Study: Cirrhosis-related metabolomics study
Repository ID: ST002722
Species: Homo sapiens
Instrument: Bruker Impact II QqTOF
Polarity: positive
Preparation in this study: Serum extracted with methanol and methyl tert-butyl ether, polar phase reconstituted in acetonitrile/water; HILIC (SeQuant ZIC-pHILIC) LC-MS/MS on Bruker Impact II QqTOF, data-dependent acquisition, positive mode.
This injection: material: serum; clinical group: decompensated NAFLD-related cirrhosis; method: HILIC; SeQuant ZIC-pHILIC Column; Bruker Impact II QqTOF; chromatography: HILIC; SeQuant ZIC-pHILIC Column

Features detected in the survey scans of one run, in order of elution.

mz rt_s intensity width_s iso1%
152.081 67 6.8e2 35 -
344.228 67 6.7e2 20 -
376.339 67 6.6e2 6 -
339.345 67 6.3e2 23 -
348.311 67 4.6e2 4 -
128.069 69 7.2e2 6 -
102.127 69 5.9e2 58 -
725.277 71 2.3e3 7 -
89.059 71 4.7e2 7 -
564.348 71 1.0e3 10 -
682.487 71 5.0e2 13 -
251.185 71 4.9e2 10 -
73.064 71 4.7e2 11 -
664.456 73 9.7e2 25 -
535.328 73 8.5e2 7 -
440.267 75 7.7e2 9 -
463.286 76 1.0e3 11 -
533.352 76 5.7e2 7 -
408.151 76 5.2e2 8 -
504.316 76 4.8e2 11 -
439.070 78 2.1e3 14 -
481.297 78 6.9e2 13 -
444.241 79 1.4e3 14 -
456.096 79 1.4e3 11 -
316.194 79 1.1e3 10 -
358.238 79 6.5e2 8 -
866.415 81 2.2e3 13 57
759.281 81 5.0e2 6 -
203.001 81 4.2e2 6 -
473.122 82 1.2e3 11 -
301.037 82 6.1e2 6 -
440.101 84 1.6e3 13 -
380.116 84 4.8e2 7 -
364.251 84 4.5e2 11 -
390.266 84 1.3e3 10 -
534.381 84 8.4e2 13 -
481.302 84 5.6e2 11 -
163.131 84 5.1e2 8 -
482.264 86 1.7e3 20 34
388.253 86 1.3e3 13 -
458.265 89 1.5e3 13 -
417.241 89 1.2e3 16 -
453.271 89 1.0e3 13 -
572.358 89 5.5e2 20 -
405.276 92 2.0e3 15 -
811.485 92 1.4e3 11 -
394.270 92 1.3e3 15 -
408.250 92 1.1e3 15 -
377.245 92 1.0e3 11 -
155.009 92 7.9e2 17 -
379.261 95 2.5e3 12 -
618.404 95 5.6e2 15 -
102.128 95 5.2e2 22 -
628.428 97 4.8e2 14 -
820.339 99 1.1e3 9 -
841.200 100 6.2e2 6 -
940.719 101 1.6e3 9 81
821.166 101 8.5e2 10 -
644.417 101 7.4e2 12 -
838.695 103 8.0e2 7 -
649.151 103 7.7e2 6 -
661.443 103 5.1e2 12 -
616.129 103 1.3e3 10 -
570.348 106 5.5e2 18 -
722.506 107 2.2e3 13 -
534.347 107 1.4e3 9 -
601.937 112 2.6e3 12 -
524.374 115 2.3e3 12 -
535.394 115 2.0e3 12 -
842.587 119 2.4e3 47 -
670.801 121 2.4e3 15 -
689.812 121 2.4e3 18 106
556.455 121 2.3e3 21 -
655.791 121 2.2e3 12 -
853.588 124 2.5e3 29 -
704.826 124 2.4e3 15 -
867.597 124 2.4e3 15 -
734.177 124 2.4e3 27 -
719.166 124 2.3e3 21 -
223.167 124 2.2e3 30 -
868.601 127 2.6e3 50 -
860.594 127 2.6e3 33 -
714.828 127 2.4e3 15 -
709.490 127 2.4e3 27 155
772.866 127 2.2e3 12 101
450.316 127 2.1e3 15 -
889.614 127 2.0e3 27 -
734.836 130 2.4e3 15 -
767.528 130 2.3e3 30 110
875.605 133 2.6e3 33 -
749.180 133 2.4e3 12 -
798.554 133 2.3e3 36 114
657.456 133 2.3e3 36 -
777.045 136 2.5e3 27 -
754.520 136 2.4e3 36 -
861.596 136 2.2e3 59 -
725.501 136 2.2e3 36 -
788.049 136 2.0e3 38 -
850.093 136 1.8e3 47 -
904.617 136 1.8e3 27 -
871.602 136 1.8e3 35 -
781.045 139 2.5e3 30 -
783.542 139 2.4e3 59 -
221.152 139 2.3e3 15 -
548.364 139 2.2e3 12 -
824.824 139 2.2e3 38 -
821.073 139 2.1e3 59 -
825.071 139 2.0e3 38 -
672.469 139 1.9e3 68 -
791.802 139 1.8e3 59 -
766.287 139 1.7e3 38 -
740.766 139 1.6e3 30 103
733.760 139 1.6e3 24 -
730.254 139 1.6e3 24 -
751.126 142 2.0e3 71 -
843.086 142 1.9e3 47 -
795.307 142 1.8e3 21 -
865.101 142 1.6e3 74 -
832.329 142 1.6e3 56 -
850.341 142 1.6e3 50 -
853.846 142 1.6e3 62 -
763.281 142 1.5e3 27 -
712.902 142 1.4e3 65 -
857.847 142 1.4e3 74 -
264.180 145 2.3e3 12 -
813.817 145 2.2e3 38 -
117.090 145 2.2e3 21 -
784.795 145 2.2e3 30 -
759.033 145 2.0e3 30 -
752.518 145 1.9e3 32 -
755.276 145 1.9e3 18 -
890.617 145 1.8e3 56 -
817.319 145 1.8e3 35 86
842.839 145 1.8e3 32 -
810.066 145 1.7e3 59 -
835.833 145 1.7e3 53 -
745.018 145 1.7e3 59 147
744.273 145 1.6e3 18 -
744.922 145 1.5e3 56 -
828.327 148 2.1e3 47 -
781.293 148 2.1e3 35 -
715.904 148 2.0e3 53 -
810.314 148 1.9e3 59 84
713.101 148 1.8e3 65 -
721.708 148 1.8e3 65 -
710.099 148 1.7e3 71 -
861.099 148 1.7e3 74 -
713.300 148 1.7e3 62 -
864.851 148 1.7e3 65 -
704.097 148 1.5e3 56 -
722.104 148 1.4e3 65 -
771.741 151 1.9e3 38 -
707.296 151 1.9e3 65 -
716.496 151 1.8e3 71 -
704.296 151 1.8e3 62 -
847.087 151 1.8e3 47 -
721.907 151 1.8e3 71 -
719.104 151 1.7e3 68 -
716.102 151 1.6e3 65 -
608.385 151 1.5e3 12 -
742.715 151 1.2e3 53 -
129.054 154 2.1e3 21 -
803.556 154 2.1e3 77 -
564.357 154 2.1e3 18 -
213.111 154 2.0e3 15 -
733.715 154 1.8e3 77 -
756.732 154 1.7e3 115 -
701.292 154 1.6e3 68 -
652.410 154 1.5e3 12 -
680.878 154 1.5e3 32 -
532.333 157 2.3e3 12 -
736.515 157 2.2e3 59 -
123.080 157 2.0e3 24 -
736.316 157 1.9e3 62 -
742.119 157 1.7e3 127 -
139.074 160 2.4e3 12 -
422.239 160 2.4e3 12 -
213.148 160 1.9e3 20 -
727.907 160 1.8e3 24 -
745.323 160 1.6e3 65 -
767.032 160 1.6e3 35 -
846.341 160 1.6e3 32 -
768.338 160 1.4e3 65 -
632.435 160 1.4e3 24 -
930.645 160 1.4e3 24 -
285.123 160 1.4e3 12 -
701.689 160 1.3e3 98 -
141.090 160 1.3e3 21 -
695.887 160 1.2e3 27 -
868.852 160 1.2e3 27 -
430.266 163 2.4e3 12 -
471.175 163 2.3e3 15 -
734.508 163 2.1e3 29 -
242.174 163 2.1e3 12 -
745.121 163 1.7e3 68 -
689.685 163 1.3e3 71 -
905.619 163 1.2e3 95 -
253.143 163 1.1e3 24 -
243.122 166 2.3e3 15 -
342.212 166 2.1e3 12 -
